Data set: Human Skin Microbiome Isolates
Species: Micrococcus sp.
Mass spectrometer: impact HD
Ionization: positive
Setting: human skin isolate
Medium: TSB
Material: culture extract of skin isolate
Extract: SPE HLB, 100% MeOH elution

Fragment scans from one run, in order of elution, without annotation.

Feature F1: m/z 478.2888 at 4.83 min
337.2658 100
338.2688 27
306.2705 17
95.0546 11
475.3042 10
177.0693 9
307.2679 8
130.9780 7
148.9907 7
154.9870 7
476.3262 6
161.1107 6
147.0928 6
263.2216 6
109.0745 5
121.0748 5
171.0397 5
163.0497 4
133.0731 4
255.0802 4
119.0600 4
125.0713 4

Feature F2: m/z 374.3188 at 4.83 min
255.2173 100
358.1886 24
256.2203 20
343.1644 16
211.0620 7
319.1255 5
344.1655 4
374.3186 4
359.1889 3
130.9761 2
179.0302 2
148.9898 2

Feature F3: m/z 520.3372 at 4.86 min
184.0538 100
104.0783 23
520.3378 10
124.9742 7
185.0575 7
335.1807 5
86.0651 5
502.3224 4
258.0944 3
503.3246 2

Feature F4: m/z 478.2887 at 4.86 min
337.2649 100
255.2170 47
338.2669 24
306.2719 16
172.9989 11
256.2218 10
121.0749 9
171.0418 9
476.3184 8
109.0717 8
263.2184 8
307.2701 8
102.0609 8
475.3143 8
130.9784 8
123.0952 7
161.1168 7
98.9547 7
154.9873 6
155.0614 6
129.0777 6
175.1273 6

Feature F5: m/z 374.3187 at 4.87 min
255.2176 100
358.1890 32
343.1654 19
256.2212 18
359.1907 6
344.1689 5
211.0617 4
148.9884 4
154.9938 3
374.3160 2
130.9769 2
302.1263 2
319.1239 2

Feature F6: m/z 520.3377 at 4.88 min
184.0538 100
104.0791 20
520.3354 14
335.1810 11
86.0652 6
185.0567 6
124.9744 4
502.3281 4
337.2657 3
353.1906 3
105.0825 3
336.1800 2

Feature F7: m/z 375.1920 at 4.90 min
375.1909 100
358.1883 82
343.1643 55
255.2167 26
211.0606 23
359.1935 23
130.9752 21
148.9877 18
179.0314 17
167.0025 13
154.9948 12
344.1679 11
319.1228 10
320.1278 7
345.1580 6
195.0630 6
256.2187 6
360.1889 5
194.0564 5
333.1789 5

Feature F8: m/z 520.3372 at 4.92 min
184.0541 100
104.0781 26
335.1831 11
520.3384 7
171.0415 6
353.1904 6
70.0305 5
185.0591 5
130.9767 5
177.0677 4
502.3258 4
517.3200 4
86.0658 4
337.2638 3
503.3298 3
518.3221 3
379.1657 3
373.1878 3
124.9699 3
338.2716 3

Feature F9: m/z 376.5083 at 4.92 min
358.1891 100
255.2148 34
343.1630 34
319.1219 32
130.9762 31
359.1928 30
211.0615 27
223.0322 26
333.1733 13
148.9894 13
302.1225 12
360.1858 12
179.0347 10
320.1310 9
98.9459 9
166.9982 8
344.1608 7
374.3201 7
148.0563 7
169.0781 7
318.1945 6

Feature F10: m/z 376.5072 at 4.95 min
358.1862 100
343.1648 59
148.9884 52
211.0625 39
359.1882 33
130.9770 27
167.0011 20
223.0304 20
319.1246 19
333.1774 17
154.9928 15
255.2168 14
302.1236 13
184.9686 11
148.0524 10
360.1895 9

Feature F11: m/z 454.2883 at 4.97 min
313.2647 100
413.1705 49
282.2657 24
148.9915 17
130.9765 14
414.1785 11
314.2665 11
283.2675 8
223.0326 7
140.0423 6
135.0947 5
239.2178 5
71.0525 5
431.1831 5
415.1693 5
119.0587 5
432.1791 4

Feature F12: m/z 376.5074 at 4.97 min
358.1880 100
343.1634 42
211.0612 39
148.9885 33
130.9772 30
223.0320 24
166.9995 19
132.0764 18
319.1236 17
333.1742 12
344.1724 11
184.9668 11
359.1898 11
360.1874 11
278.1298 8
264.0527 8

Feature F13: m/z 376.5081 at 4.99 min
358.1864 100
130.9763 34
148.9882 30
343.1636 25
223.0340 22
211.0617 22
359.1888 18
212.0651 14
255.2182 12
269.2305 11
319.1187 9
154.9903 8
344.1653 8
179.0762 7
284.9860 7
211.1223 6

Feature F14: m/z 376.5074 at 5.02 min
358.1881 100
130.9761 32
343.1644 30
211.0613 24
223.0346 22
148.9892 20
319.1287 16
255.2181 14
359.1889 13
167.0008 11
360.1912 7
120.0534 7
132.0758 6

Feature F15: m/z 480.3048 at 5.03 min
339.2792 100
340.2838 25
171.0418 12
97.0718 7
121.0741 7
135.0908 6
97.0353 6
149.1100 5
247.2281 5
109.0731 5
477.3222 5
341.2831 5
123.0902 5
335.1778 5
313.2679 5
95.0547 4
83.0546 4
422.1856 4
71.0529 4

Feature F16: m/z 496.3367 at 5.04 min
184.0537 100
104.0788 15
496.3364 12
171.0428 11
130.9751 6
124.9733 5
313.2634 4
86.0660 4
493.2991 4
185.0602 3
493.2156 3
407.1783 3
258.0992 3

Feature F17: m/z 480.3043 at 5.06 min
339.2805 100
340.2805 23
283.2523 18
308.2823 11
109.0739 8
154.9870 7
171.0428 6
81.0376 6
135.0899 6
309.2851 5
155.0575 4
205.0200 4
149.1078 4
265.2377 4
167.0015 4
107.0584 3
433.2151 3
84.0481 3
148.9892 3
83.0553 3
98.9565 3

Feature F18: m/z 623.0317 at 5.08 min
540.0045 100
623.0317 92
477.9853 37
558.0151 32
393.9646 25
475.9900 22
455.9830 19
413.9705 16
415.9687 15
331.9443 13
541.0083 10
351.9504 8
289.9324 7
457.9781 6
290.9162 6
125.9662 5
333.9387 5
287.9348 5
353.9497 5
373.9561 4
291.9273 4

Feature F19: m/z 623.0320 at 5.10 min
540.0045 100
623.0317 99
477.9855 37
558.0143 34
475.9899 24
393.9638 23
455.9827 19
413.9700 14
415.9672 14
331.9449 12
351.9511 9
541.0059 8
289.9321 8
457.9796 6
291.9282 5
353.9460 5
395.9584 5
290.9164 5
287.9344 4
373.9564 4
333.9406 4
269.9231 4

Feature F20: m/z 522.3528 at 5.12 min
184.0540 100
104.0792 19
522.3539 15
185.0555 8
86.0654 8
124.9744 8
337.1958 5
355.2092 4
519.3350 4
339.2850 3
504.3448 3
258.0965 2

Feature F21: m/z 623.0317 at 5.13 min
540.0038 100
623.0320 94
477.9849 38
558.0155 30
393.9637 24
475.9897 21
455.9835 20
415.9671 15
413.9718 13
331.9446 12
541.0078 10
351.9515 8
457.9797 8
289.9320 6
269.9235 5
373.9567 5
353.9462 4
291.9281 4
287.9360 4
478.9876 4
311.9376 4
395.9604 4

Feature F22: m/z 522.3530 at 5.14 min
184.0539 100
104.0784 29
522.3539 21
185.0582 9
86.0652 8
124.9748 6
505.3497 5
519.3346 4
337.1956 4
355.2075 4
504.3430 3
258.0962 3
105.0820 3
339.2811 3
95.0570 2
409.2232 2
97.0732 2
148.9868 2
338.2045 2

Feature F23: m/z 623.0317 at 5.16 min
623.0317 100
540.0040 97
477.9861 39
558.0153 29
393.9647 22
475.9898 22
455.9823 20
413.9703 17
415.9674 13
331.9438 12
541.0070 10
351.9519 8
289.9310 7
457.9791 6
287.9352 5
395.9609 5
125.9660 5
373.9547 4
478.9837 4
269.9233 4
290.9164 4

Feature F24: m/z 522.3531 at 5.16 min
184.0532 100
104.0786 22
522.3527 18
519.3392 15
520.3392 8
124.9749 8
86.0656 7
504.3459 5
185.0582 5
109.0729 4
70.0321 3
223.0314 3
339.2766 3
392.2040 2
207.0845 2
186.0590 2
390.1837 2
209.1129 2

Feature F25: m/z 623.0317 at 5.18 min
540.0045 100
623.0317 91
477.9868 35
558.0157 34
475.9891 23
393.9637 21
455.9828 19
413.9706 15
415.9675 14
331.9451 13
541.0087 10
351.9521 10
457.9792 7
289.9318 6
333.9390 4
373.9561 4
291.9274 4
353.9461 4
329.9483 4

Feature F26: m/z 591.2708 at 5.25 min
307.1190 100
308.1215 27
309.2676 24
589.3112 9
310.2728 7
325.1368 5

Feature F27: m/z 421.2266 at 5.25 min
130.9764 100
421.2227 73
148.9905 55
167.0005 35
146.9564 31
321.1332 30
112.9635 23
217.0651 13
419.1812 12
269.9232 12
141.0660 11
331.9483 11

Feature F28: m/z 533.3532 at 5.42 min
533.3528 100
421.2240 11
411.1624 6
439.1807 4
411.6665 3
404.2013 3
531.3632 3
405.1953 3
422.2245 2
309.2672 2
393.1529 2
278.1601 2
195.0702 2

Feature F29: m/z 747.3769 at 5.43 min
747.3771 100
537.3034 3
691.3130 3
568.2845 3
195.0647 3
730.3729 3
211.0627 2
518.2817 2
692.3188 1
489.2768 1
534.2773 1
371.1590 1
538.3073 1
353.1491 1
731.3768 1
517.2746 1
520.2941 1
535.2859 1
583.2565 1
519.2855 1
584.2598 1
315.0920 1

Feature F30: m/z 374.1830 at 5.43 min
374.1835 100
358.1698 94
358.6708 57
365.6820 50
149.0732 36
366.1833 33
359.1708 27
350.1675 19
344.1525 16
342.1550 15
349.6675 15
195.0674 13
283.2490 10
366.6830 9
330.1376 9
346.1507 9
350.6700 8
130.9771 7
148.0641 7
367.1820 6
357.1795 6
344.6500 6

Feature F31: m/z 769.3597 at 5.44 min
769.3586 100
752.3536 19
558.2765 12
751.3487 11
753.3573 10
556.2589 7
754.3581 5
574.2686 4
557.2667 3
543.2478 3
590.2631 3
755.3548 2
559.2787 2
515.2151 2
695.2859 2
575.2764 1
560.2823 1
713.2855 1
542.2535 1
140.0467 1
592.2667 1

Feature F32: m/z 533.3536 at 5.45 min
533.3542 100
421.2225 17
404.1974 10
411.1676 6
412.1691 4
411.6714 3
531.3505 3
422.2289 2
278.1595 2
70.0315 2
309.2710 2
439.1858 2
530.8357 2

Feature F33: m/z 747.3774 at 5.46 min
747.3775 100
568.2853 3
537.3020 3
211.0627 3
195.0649 3
730.3724 3
518.2820 2
691.3148 2
731.3739 2
489.2787 2
371.1606 1
517.2738 1
534.2784 1
692.3186 1
538.3032 1
520.2947 1
583.2584 1
315.0934 1
353.1465 1
584.2601 1
569.2867 1
536.2864 1

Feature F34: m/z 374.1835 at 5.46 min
358.1694 100
374.1837 72
365.6820 40
358.6699 34
149.0734 28
366.1827 26
349.6662 21
344.1539 16
359.1699 14
366.6845 12
350.1692 10
346.1468 10
342.1590 8
344.6578 7
357.1784 7
148.0645 7
359.6685 6
167.0025 5
283.2498 5
335.6517 5
345.1558 5
179.0310 5

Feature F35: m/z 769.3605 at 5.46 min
769.3596 100
752.3538 19
751.3506 12
558.2760 11
753.3599 10
556.2593 8
559.2838 6
574.2747 5
754.3552 5
590.2601 3
455.1992 2
541.2726 2
575.2718 2
540.2580 2
543.2441 2
557.2604 2
695.2751 2
523.4727 2
575.3153 1
576.2734 1

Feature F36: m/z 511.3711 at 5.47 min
252.0723 100
206.0636 69
509.3107 47
224.0753 39
178.0653 38
234.0617 31
311.2858 24
364.2053 20
253.0768 13
207.0671 12
309.2676 10
251.0886 8
192.0477 7
171.0419 7
163.0553 7
208.0781 6
235.0625 6
312.2844 6
160.0540 6
508.3157 6
336.2053 6
365.2070 5

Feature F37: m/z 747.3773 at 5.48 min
747.3778 100
730.3766 3
211.0639 3
568.2815 3
691.3203 3
518.2784 2
537.2969 2
517.2741 2
519.2841 2
489.2762 1
195.0645 1
371.1599 1
534.2784 1
535.2776 1
520.2904 1
569.2872 1
692.3124 1
538.3058 1
731.3817 1
521.3000 1
283.1190 1
693.3206 1

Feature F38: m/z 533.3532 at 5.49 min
533.3519 100
311.2837 16
421.2249 14
422.2281 3
102.0640 2
404.1970 2
531.3253 2
531.3785 2
408.3403 2
111.0893 1

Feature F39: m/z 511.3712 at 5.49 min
252.0708 100
206.0642 100
311.2823 77
224.0742 76
178.0666 69
509.3101 62
234.0604 56
253.0747 21
207.0621 15
235.0621 15
161.0365 13
364.2111 12
163.0523 12
309.2672 11
190.0290 11
256.2519 11
312.2855 11
236.0766 10
336.2084 8
226.0867 8
150.0681 8
254.0884 8

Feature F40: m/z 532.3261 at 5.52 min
311.2844 100
421.2245 27
532.3231 26
312.2861 24
102.0630 12
408.3377 12
404.1951 10
422.2308 6
143.0576 4
409.3396 4
529.3464 4
146.9497 3
309.0929 3

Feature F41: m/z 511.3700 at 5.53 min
311.2838 100
252.0730 61
206.0647 47
224.0760 43
509.3107 32
234.0611 30
178.0640 30
312.2860 27
161.0366 11
253.0755 10
364.2030 10
207.0662 8
225.0783 6
256.2552 6
135.0552 5
164.1036 5
208.0788 5
235.0637 4
341.2914 4
163.0547 4
283.2470 4

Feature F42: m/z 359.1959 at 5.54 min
195.0646 100
138.9969 64
162.0818 33
153.0144 32
161.0749 17
196.0674 14
133.0769 13
343.1636 12
193.0489 11
147.0570 9
167.0663 6
197.0628 6
140.0016 6
155.0101 5
134.0819 4
105.0432 4
180.0393 4
179.0306 4
167.0296 4
153.0503 3
344.1627 3
178.0249 3

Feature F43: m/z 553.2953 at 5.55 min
553.2960 100
551.2836 32
536.2921 25
358.1863 19
537.2971 15
211.0620 9
359.1907 9
497.2250 7
538.2955 5
343.1714 5
396.1992 5
229.1401 5
534.2803 4
360.1876 4
195.0658 4
389.1710 3
263.1209 3
327.1900 3
344.1640 3
498.2410 3
509.2856 3
551.3578 3

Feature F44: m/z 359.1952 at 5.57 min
195.0646 100
138.9971 65
153.0148 39
162.0821 28
161.0755 22
133.0788 14
193.0502 12
343.1601 10
196.0692 9
140.0017 8
110.9985 8
147.0575 7
167.0312 7
153.0505 6
140.9938 6
119.0575 5
197.0639 5
180.0417 5
163.0867 4
154.0139 4
177.0660 3
359.1935 3

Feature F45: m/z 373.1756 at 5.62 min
195.0653 100
138.9971 42
153.0145 36
373.1760 32
162.0822 26
178.0783 18
161.0740 17
196.0692 17
149.0734 16
179.0860 14
177.0700 11
133.0770 11
193.0491 9
181.0478 8
180.0404 6
150.0801 6
209.0460 6
167.0300 6
147.0569 5
191.0903 5
160.0668 5
197.0616 5

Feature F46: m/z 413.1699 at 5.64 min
132.0772 100
311.2831 97
312.2869 12
150.0906 8
114.0642 8
246.9725 7
133.0786 7
95.0556 5
119.0592 5
84.0490 4
88.0431 4
309.2702 3
283.2476 3

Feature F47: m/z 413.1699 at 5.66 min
311.2828 100
132.0775 79
312.2881 16
114.0646 9
153.0788 5
119.0605 5
150.0890 4
140.0446 4
88.0468 4
246.9755 4
133.0815 3
411.2416 3
148.9890 3

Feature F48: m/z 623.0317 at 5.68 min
540.0038 100
623.0315 97
477.9859 38
558.0150 34
475.9884 22
393.9629 19
455.9818 18
415.9661 15
413.9713 13
331.9444 12
541.0048 9
351.9514 8
289.9315 6
457.9780 6
291.9258 4

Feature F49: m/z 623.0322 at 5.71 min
540.0041 100
623.0312 98
477.9856 37
558.0145 33
475.9892 21
393.9634 19
455.9816 18
413.9699 14
415.9671 14
541.0059 10
331.9442 10
351.9510 8
289.9325 6
620.4418 6
457.9800 5
619.4370 5
353.9465 5
373.9585 4

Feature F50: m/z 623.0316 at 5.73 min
623.0317 100
540.0042 98
477.9850 35
558.0150 31
475.9895 20
393.9638 19
455.9837 17
415.9667 12
331.9454 11
541.0070 11
413.9710 10
351.9503 8
457.9814 6
289.9321 5
395.9594 5
620.4418 5
269.9238 4

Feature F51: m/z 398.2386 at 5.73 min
398.2379 100
396.1584 6
340.3484 4
297.2655 3
209.0645 3

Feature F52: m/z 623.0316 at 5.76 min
540.0037 100
623.0308 95
477.9847 33
558.0156 31
393.9641 19
455.9832 19
475.9896 18
415.9677 13
413.9722 11
541.0085 9
331.9435 9
351.9519 7
457.9786 5
289.9308 5
353.9488 4

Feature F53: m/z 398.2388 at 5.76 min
398.2368 100
396.1680 27
340.3524 14

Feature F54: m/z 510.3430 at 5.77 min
234.0530 100
311.2854 45
252.0640 31
327.1267 24
235.0572 23
256.2487 12
312.2858 11
253.0670 9
207.1226 7
236.0474 7
283.2503 5

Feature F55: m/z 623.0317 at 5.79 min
623.0316 100
540.0040 98
477.9866 35
558.0145 31
475.9903 20
393.9639 19
455.9830 16
415.9669 15
413.9726 13
331.9435 10
541.0065 9
351.9508 8
457.9785 6
289.9333 5

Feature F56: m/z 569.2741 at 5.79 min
569.2745 100
513.2086 15
303.0765 13
360.1530 10
405.1509 7
514.2196 6
389.1539 5
358.1874 5
373.1246 5
332.0767 5
552.2703 5
195.0674 4
211.0615 4
149.0706 4
212.0628 4
196.0679 3
345.1210 3
566.3662 3
164.0998 3
553.2731 3
165.0507 3
327.1640 3

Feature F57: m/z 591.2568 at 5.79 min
591.2567 100
501.2040 22
502.2048 6
589.4345 4

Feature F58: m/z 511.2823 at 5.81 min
234.0531 100
252.0652 43
235.0579 24
327.1291 21
511.2850 14
207.1181 11
256.2481 9
253.0695 7
311.2861 6
283.2534 6
236.0630 6
300.1918 4
328.1345 4
299.1864 3
332.1846 3
225.1318 3
509.4544 3
509.3130 2
329.1356 2
171.0429 2
111.0906 2
81.0361 2

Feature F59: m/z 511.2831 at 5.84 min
234.0526 100
252.0644 35
327.1283 26
235.0587 23
511.2785 9
207.1167 8
300.1928 7
236.0512 7
253.0691 6
283.2507 4
332.1858 4
299.1897 4
256.2512 3
328.1304 3
225.1286 2
120.0537 2
311.2839 2
509.2801 2

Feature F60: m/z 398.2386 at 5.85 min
311.2842 100
398.2367 73
396.1664 15
